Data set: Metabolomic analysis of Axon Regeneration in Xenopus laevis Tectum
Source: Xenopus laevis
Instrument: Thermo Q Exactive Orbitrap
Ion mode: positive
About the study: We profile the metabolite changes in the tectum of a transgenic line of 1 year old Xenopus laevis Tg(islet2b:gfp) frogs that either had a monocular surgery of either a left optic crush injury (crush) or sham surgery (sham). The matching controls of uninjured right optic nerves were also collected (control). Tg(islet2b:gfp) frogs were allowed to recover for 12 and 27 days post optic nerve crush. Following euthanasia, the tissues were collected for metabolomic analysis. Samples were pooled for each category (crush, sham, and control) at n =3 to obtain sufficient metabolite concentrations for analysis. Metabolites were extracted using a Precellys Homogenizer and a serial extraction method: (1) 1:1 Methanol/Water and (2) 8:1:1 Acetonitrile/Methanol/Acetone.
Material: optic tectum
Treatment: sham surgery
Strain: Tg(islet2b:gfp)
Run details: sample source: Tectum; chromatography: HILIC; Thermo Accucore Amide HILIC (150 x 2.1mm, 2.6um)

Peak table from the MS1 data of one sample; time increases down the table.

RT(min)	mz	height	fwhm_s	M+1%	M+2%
2.68	276.2679	3.3e5	5	-	-
2.68	289.1401	3.2e5	4	-	-
2.68	160.1328	3.2e5	4	-	-
2.68	400.3044	3.2e5	4	-	-
2.68	202.1796	3.2e5	4	-	-
2.68	115.1229	3.2e5	5	-	-
2.68	599.3882	3.1e5	4	-	-
2.68	387.0858	3.1e5	4	-	-
2.68	172.9793	3.1e5	4	-	-
2.68	796.5389	3.1e5	4	-	-
2.68	629.3130	3.0e5	6	-	-
2.68	398.2402	2.9e5	4	-	-
2.68	526.4299	2.9e5	4	-	-
2.68	193.1808	2.8e5	5	-	-
2.68	625.3900	2.8e5	5	-	-
2.68	240.9662	2.8e5	4	-	-
2.68	434.2651	2.8e5	4	-	-
2.68	405.0521	2.7e5	4	-	-
2.68	495.0884	2.7e5	4	-	-
2.68	394.3513	2.7e5	5	-	-
2.68	303.1194	2.7e5	7	-	-
2.68	196.1439	2.6e5	4	-	-
2.68	134.0960	2.6e5	4	-	-
2.68	550.6269	2.6e5	4	-	-
2.68	405.2596	2.6e5	8	-	-
2.68	482.4034	2.6e5	4	-	-
2.68	123.9712	2.6e5	4	-	-
2.68	468.3880	2.6e5	4	-	-
2.68	659.3507	2.5e5	4	-	-
2.68	85.0764	2.5e5	6	-	-
2.68	659.5805	2.5e5	4	-	-
2.68	512.4138	2.5e5	7	-	-
2.68	545.2437	2.4e5	4	-	-
2.68	425.2857	2.4e5	4	-	-
2.68	472.3616	2.4e5	4	-	-
2.68	830.4985	2.4e5	9	-	-
2.68	150.1273	2.3e5	4	-	-
2.68	669.4159	2.3e5	7	-	-
2.68	556.4401	2.3e5	5	-	-
2.68	283.1741	2.3e5	4	-	-
2.68	213.2319	2.2e5	5	-	-
2.68	424.3618	2.2e5	5	-	-
2.68	740.4608	2.1e5	3	-	-
2.68	394.3221	2.1e5	5	-	-
2.68	212.2003	2.0e5	3	-	-
2.68	439.1898	2.0e5	4	-	-
2.68	186.9949	1.9e5	4	-	-
2.68	108.0808	1.8e5	5	-	-
2.68	480.2882	1.8e5	8	-	-
2.68	840.5639	1.8e5	6	-	-
2.68	454.3720	1.7e5	7	-	-
2.68	414.2135	1.7e5	5	-	-
2.68	525.2859	1.7e5	10	-	-
2.70	132.1017	1.4e6	4	-	-
2.70	198.0972	1.1e6	4	-	-
2.70	277.1131	1.1e6	3	22	-
2.70	200.0537	1.1e6	4	-	-
2.70	180.0585	1.0e6	3	-	-
2.70	195.1222	1.0e6	3	-	-
2.70	130.1588	1.0e6	3	-	-
2.70	119.1178	9.9e5	4	-	-
2.70	212.1486	9.7e5	3	-	-
2.70	132.0029	9.5e5	4	-	-
2.70	338.2596	9.0e5	3	-	-
2.70	195.1487	8.4e5	3	-	-
2.70	208.1174	8.2e5	3	-	-
2.70	288.2887	7.8e5	3	-	-
2.70	215.1248	7.8e5	5	-	-
2.70	144.9818	7.6e5	4	-	-
2.70	286.3094	7.2e5	5	-	-
2.70	195.0984	7.0e5	5	-	-
2.70	158.1535	6.9e5	4	-	-
2.70	251.1845	6.1e5	3	-	-
2.70	97.0762	6.0e5	4	-	-
2.70	127.1228	6.0e5	3	-	-
2.70	138.0425	6.0e5	6	-	-
2.70	90.9770	6.0e5	4	-	-
2.70	233.0779	6.0e5	4	-	-
2.70	228.2315	5.9e5	4	-	-
2.70	203.1748	5.9e5	4	-	-
2.70	393.2846	5.8e5	4	-	-
2.70	186.1847	5.8e5	4	-	-
2.70	200.2367	5.3e5	4	-	-
2.70	240.1799	5.1e5	5	-	-
2.70	388.2405	5.1e5	3	30	-
2.70	193.1331	4.6e5	3	-	-
2.70	155.1175	4.5e5	4	-	-
2.70	155.1441	4.4e5	4	-	-
2.70	268.2108	4.2e5	4	-	-
2.70	140.0679	4.2e5	7	-	-
2.70	214.2159	4.1e5	4	-	-
2.70	190.0857	4.0e5	4	-	-
2.70	252.1434	3.8e5	4	-	-
2.70	141.1019	3.8e5	4	-	-
2.70	148.0964	3.5e5	4	-	-
2.70	750.5411	3.5e5	6	-	-
2.70	169.1695	3.4e5	4	-	-
2.70	122.0963	3.4e5	4	-	-
2.70	144.1379	3.4e5	4	-	-
2.70	156.0417	3.4e5	7	-	-
2.70	273.0836	3.2e5	6	-	-
2.70	460.2673	3.1e5	3	-	-
2.70	181.1331	2.9e5	4	-	-
2.70	165.1382	2.8e5	3	-	-
2.70	784.4873	2.7e5	3	-	-
2.70	452.3201	2.6e5	3	-	-
2.70	155.1538	2.6e5	4	-	-
2.70	111.0553	2.5e5	8	-	-
2.70	183.1487	2.5e5	4	-	-
2.70	236.1500	2.5e5	6	-	-
2.70	222.1693	2.4e5	6	-	-
2.70	255.1560	2.4e5	8	-	-
2.70	812.5201	2.4e5	6	-	-
2.70	330.2263	2.3e5	6	-	-
2.70	748.5246	2.2e5	4	-	-
2.70	240.2678	2.2e5	4	-	-
2.70	173.1069	2.2e5	9	-	-
2.70	176.1429	2.1e5	4	-	-
2.70	90.0917	2.0e5	6	-	-
2.70	130.1224	2.0e5	8	-	-
2.70	277.0766	1.9e5	5	-	-
2.70	209.2006	1.8e5	9	-	-
2.70	220.0896	1.7e5	8	-	-
2.70	570.4554	1.7e5	8	-	-
2.79	284.3235	2.4e5	3	-	-
2.79	102.1278	2.1e5	3	-	-
2.86	182.1031	1.3e6	6	6	-
2.86	316.2106	9.2e5	6	15	-
2.86	79.9901	7.7e5	4	-	-
2.86	81.0451	2.8e5	3	-	-
2.86	272.0992	1.4e5	6	-	-
2.86	195.0983	1.3e5	6	-	-
2.87	205.0787	2.0e5	6	-	-
2.89	337.2392	1.1e6	6	12	-
2.89	178.0717	1.1e6	5	10	-
2.89	113.1072	1.0e6	5	-	-
2.89	282.3144	9.7e5	4	20	25
2.89	318.2909	8.1e5	5	-	-
2.89	346.3090	7.7e5	5	27	-
2.89	146.1170	7.2e5	5	-	-
2.89	136.0614	7.1e5	6	-	-
2.89	279.0922	6.8e5	5	20	-
2.89	368.4236	6.5e5	5	32	-
2.89	88.1124	5.6e5	5	-	-
2.89	326.3768	4.9e5	5	24	-
2.89	298.3456	4.4e5	5	28	-
2.89	95.0606	4.1e5	5	-	-
2.89	312.3611	3.6e5	5	20	-
2.89	87.0920	3.6e5	4	-	-
2.89	348.3247	3.6e5	5	-	-
2.89	263.0878	3.4e5	5	-	-
2.89	576.4084	3.3e5	5	-	-
2.89	318.2779	3.2e5	5	23	-
2.89	217.1039	2.8e5	4	-	-
2.89	273.1661	2.8e5	4	-	-
2.89	620.4344	2.8e5	5	33	-
2.89	340.3923	2.7e5	5	-	-
2.89	296.2935	2.7e5	5	-	-
2.89	312.2883	2.6e5	4	-	-
2.89	462.3478	2.4e5	5	33	-
2.89	272.2573	2.4e5	6	-	-
2.89	476.3046	2.4e5	5	-	-
2.89	320.2879	2.3e5	5	-	-
2.89	597.3374	2.2e5	4	-	-
2.89	342.3353	2.2e5	5	-	-
2.89	641.3636	2.0e5	4	-	-
2.89	261.1298	2.0e5	5	-	-
2.89	305.1557	2.0e5	4	-	-
2.89	610.3693	2.0e5	5	41	-
2.89	270.2780	2.0e5	5	-	-
2.89	553.3115	1.8e5	4	-	-
2.89	153.1381	1.8e5	4	-	-
2.89	320.2934	1.8e5	5	-	-
2.89	368.3508	1.7e5	5	-	-
2.89	365.1558	1.7e5	4	-	-
2.89	488.3561	1.7e5	5	50	-
2.89	288.2885	1.7e5	5	-	-
2.89	654.3953	1.5e5	4	-	-
2.89	388.3921	1.5e5	5	-	-
2.89	409.1818	1.5e5	5	-	-
2.89	277.1129	1.5e5	5	-	-
2.89	631.2983	1.5e5	4	-	-
2.89	414.3348	1.5e5	4	-	-
2.89	277.1037	1.4e5	4	-	-
2.89	321.1296	1.4e5	4	-	-
2.89	566.3432	1.4e5	5	44	-
2.89	685.3897	1.4e5	4	-	-
2.89	338.2595	1.4e5	6	-	-
2.89	453.2077	1.3e5	4	-	-
2.89	698.4210	1.3e5	4	-	-
2.89	349.1818	1.2e5	4	-	-
2.89	81.9882	1.2e5	4	-	-
2.89	324.1498	1.2e5	5	-	-
2.89	316.3198	1.2e5	5	-	-
2.89	330.3140	1.1e5	4	-	-
2.89	208.1172	1.1e5	5	-	-
2.89	444.3301	1.1e5	5	-	-
2.89	91.0543	1.1e5	5	-	-
2.89	116.1069	1.0e5	4	-	-
2.96	81.0451	1.0e6	4	-	-
2.96	200.0537	8.3e5	4	-	-
2.96	132.0029	4.5e5	4	-	-
2.96	198.0971	3.5e5	4	-	-
2.96	183.1065	3.0e5	4	-	-
2.96	195.0983	2.7e5	4	-	-
2.96	272.0994	2.3e5	4	-	-
2.96	273.0835	2.2e5	4	-	-
2.96	215.1247	2.2e5	4	-	-
2.96	82.0530	1.9e5	4	-	-
2.96	284.3153	1.8e5	5	-	-
2.96	374.2611	1.7e5	4	-	-
2.96	173.0779	1.6e5	4	-	-
2.96	90.9769	1.3e5	8	-	-
3.01	353.1441	1.4e6	3	25	-
3.01	296.2937	1.1e6	3	21	-
3.01	125.1071	1.1e6	3	-	-
3.01	87.0920	1.1e6	3	-	-
3.01	270.3145	1.1e6	3	24	-
3.01	372.2421	1.1e6	3	30	-
3.01	576.4086	1.1e6	3	40	-
3.01	139.1226	1.0e6	3	-	-
3.01	358.2265	1.0e6	3	27	20
3.01	242.2834	9.6e5	3	14	-
3.01	620.4346	9.2e5	3	34	-
3.01	366.2909	8.9e5	3	25	33
3.01	476.3049	8.5e5	3	25	-
3.01	432.2788	8.3e5	3	28	-
3.01	374.3405	7.9e5	3	24	-
3.01	258.2783	7.8e5	3	24	-
3.01	597.3379	7.7e5	3	31	-
3.01	664.4607	7.4e5	3	40	-
3.01	365.1560	7.4e5	3	-	-
3.01	368.3510	7.1e5	3	-	-
3.01	409.1820	7.0e5	3	-	-
3.01	641.3640	6.5e5	3	37	-
3.01	792.5512	6.5e5	3	47	13
3.01	414.3351	6.1e5	3	33	-
3.01	388.3923	5.7e5	3	27	-
3.01	91.0544	5.6e5	3	-	-
3.01	321.1298	5.5e5	3	-	-
3.01	118.1226	5.5e5	3	-	-
3.01	708.4869	5.5e5	3	30	-
3.01	566.3436	5.3e5	3	30	34
3.01	520.3310	5.3e5	3	36	-
3.01	316.3199	5.3e5	3	20	-
3.01	453.2079	5.2e5	3	-	-
3.01	277.1040	4.8e5	3	-	-
3.01	685.3902	4.8e5	3	37	-
3.01	132.1016	4.8e5	3	-	-
3.01	230.2471	4.5e5	3	-	-
3.01	587.2729	4.5e5	4	-	-
3.01	144.9817	4.5e5	4	-	-
3.01	272.2938	4.5e5	3	-	-
3.01	654.3955	4.3e5	3	40	-
3.01	127.1228	4.2e5	3	-	-
3.01	393.2080	3.9e5	3	-	-
3.01	208.1173	3.9e5	3	-	-
3.01	212.1486	3.9e5	3	-	-
3.01	376.3560	3.6e5	3	-	-
3.01	254.2833	3.6e5	3	-	-
3.01	71.0820	3.5e5	3	-	-
3.01	344.2110	3.5e5	3	-	-
3.01	497.2339	3.5e5	3	-	-
3.01	836.5194	3.5e5	3	50	-
3.01	362.3039	3.4e5	3	-	-
3.01	280.2990	3.4e5	4	-	-
3.01	437.2344	3.4e5	3	-	-
3.01	719.3511	3.3e5	4	-	-
3.01	334.2858	3.2e5	3	-	-
3.01	370.3668	3.2e5	4	-	-
3.01	564.3571	3.2e5	3	53	-
3.01	180.0584	3.2e5	3	-	-
3.01	599.3880	3.1e5	3	39	-
3.01	698.4219	3.0e5	3	44	-
3.01	155.1174	3.0e5	3	-	-
3.01	352.1810	2.9e5	3	-	-
3.01	200.2366	2.9e5	3	-	-
3.01	541.2603	2.8e5	7	-	-
3.01	581.3643	2.8e5	5	-	-
3.01	478.2915	2.7e5	3	-	-
3.01	766.5368	2.7e5	3	54	-
3.01	214.2159	2.6e5	6	-	-
3.01	481.2602	2.6e5	3	-	-
3.01	133.0757	2.6e5	3	-	-
3.01	328.3197	2.6e5	5	-	-
3.01	625.3904	2.5e5	6	-	-
3.01	186.1847	2.5e5	5	-	-
3.01	276.2679	2.4e5	5	-	-
3.01	483.2466	2.3e5	6	-	-
3.01	119.0853	2.3e5	3	-	-
3.01	156.1379	2.2e5	3	-	-
3.01	200.2002	2.2e5	3	-	-
3.01	331.2079	2.2e5	3	-	-
3.01	188.1640	2.2e5	6	-	-
3.01	394.3221	2.2e5	5	-	-
3.01	354.4082	2.2e5	6	-	-
3.01	393.2845	2.1e5	3	-	-
3.01	172.1690	2.1e5	3	-	-
3.01	242.2469	2.1e5	3	-	-
3.01	210.1346	2.0e5	6	-	-
3.01	499.2205	2.0e5	4	-	-
3.01	728.5561	1.9e5	3	-	-
3.01	115.1229	1.9e5	3	-	-
3.01	635.3648	1.9e5	5	-	-
3.01	91.0535	1.8e5	5	-	-
3.01	465.2599	1.8e5	7	-	-
3.01	738.5043	1.8e5	3	-	-
3.01	387.0859	1.8e5	3	-	-
3.01	356.3148	1.8e5	9	-	-
3.01	700.5251	1.8e5	3	-	-
3.01	244.2264	1.7e5	3	-	-
3.01	773.4418	1.7e5	6	-	-
3.01	270.2422	1.6e5	8	-	-
3.01	328.2316	1.6e5	4	-	-
3.01	169.1330	1.5e5	6	-	-
3.01	633.2956	1.5e5	7	-	-
3.01	145.1331	1.5e5	6	-	-
3.01	108.0808	1.5e5	4	-	-
3.01	177.0878	1.5e5	7	-	-
3.01	629.3121	1.5e5	9	-	-
3.01	740.4607	1.5e5	6	-	-
3.01	239.1479	1.5e5	3	-	-
3.01	526.4293	1.4e5	3	-	-
3.01	156.0417	1.4e5	3	-	-
3.01	196.1439	1.4e5	3	-	-
3.01	468.3878	1.4e5	8	-	-
3.01	479.0939	1.4e5	6	-	-
3.01	369.3825	1.4e5	3	-	-
3.01	212.2002	1.3e5	7	-	-
3.01	752.5556	1.2e5	5	-	-
3.01	400.3771	1.2e5	8	-	-
3.01	434.2651	1.2e5	3	-	-
3.01	155.1538	1.2e5	3	-	-
3.01	696.4350	1.2e5	5	-	-
3.01	274.2731	1.1e5	6	-	-
3.03	348.2091	1.4e6	3	24	-
3.03	312.3613	1.4e6	3	26	-
3.03	141.1382	1.3e6	3	-	-
3.03	118.0862	1.2e6	3	-	-
3.03	388.2526	1.2e6	3	15	-
3.03	342.3355	1.2e6	3	18	-
3.03	271.2735	1.2e6	3	17	-
3.03	344.2267	1.2e6	3	13	9
3.03	312.2885	1.1e6	3	25	-
3.03	69.0453	1.1e6	3	-	-
3.03	313.3201	1.1e6	3	21	-
3.03	228.2315	1.0e6	3	20	-
3.03	300.2007	1.0e6	3	11	-
3.03	285.2891	1.0e6	3	19	-
3.03	299.3048	9.8e5	3	24	-
3.03	217.1040	9.8e5	3	-	-
3.03	532.3826	9.7e5	3	31	-
3.03	123.0789	9.7e5	3	-	-
3.03	340.3926	9.3e5	3	24	-
3.03	305.1559	9.3e5	3	-	-
3.03	111.0917	9.1e5	3	-	-
3.03	270.2782	8.8e5	3	16	22
3.03	462.3480	8.1e5	3	32	32
3.03	261.1300	7.9e5	3	-	-
3.03	205.0788	7.5e5	3	-	-
3.03	338.2596	7.4e5	3	24	24
3.03	488.3564	7.3e5	3	27	-
3.03	273.1663	7.3e5	3	17	-
3.03	121.0161	7.2e5	3	-	-
3.03	272.2574	7.1e5	3	13	-
3.03	277.1131	7.1e5	3	21	-
3.03	340.3199	6.5e5	3	14	-
3.03	330.3144	6.4e5	3	23	-
3.03	124.0868	6.3e5	3	-	-
3.03	153.1382	6.1e5	3	-	-
3.03	288.2886	6.1e5	3	24	-
3.03	553.3119	6.0e5	3	28	-
3.03	349.1820	5.9e5	3	-	-
3.03	81.9882	5.7e5	5	-	-
3.03	610.3696	5.6e5	3	34	29
3.03	764.5201	5.6e5	3	48	-
3.03	195.1486	5.6e5	3	-	-
3.03	116.1069	5.5e5	3	-	-
3.03	182.1898	5.4e5	3	-	-
3.03	302.2832	5.1e5	3	-	-
3.03	522.3176	5.1e5	3	29	28
3.03	106.0652	4.8e5	3	-	-
3.03	631.2989	4.5e5	3	-	-
3.03	97.0762	4.5e5	3	-	-
3.03	324.1500	4.4e5	3	22	-
3.03	285.3271	4.4e5	3	-	-
3.03	119.1178	4.3e5	3	-	-
3.03	752.5131	4.3e5	3	31	-
3.03	564.3947	4.3e5	3	34	-
3.03	509.2859	4.3e5	3	-	-
3.03	444.3302	4.2e5	3	24	-
3.03	388.2403	4.1e5	3	-	-
3.03	493.3117	4.0e5	4	36	-
3.03	390.3353	3.8e5	3	-	-
3.03	675.3250	3.7e5	3	-	-
3.03	371.0910	3.7e5	3	-	-
3.03	774.5408	3.6e5	3	48	-
3.03	196.2054	3.6e5	3	-	-
3.03	543.2469	3.4e5	4	-	-
3.03	101.1075	3.4e5	3	-	-
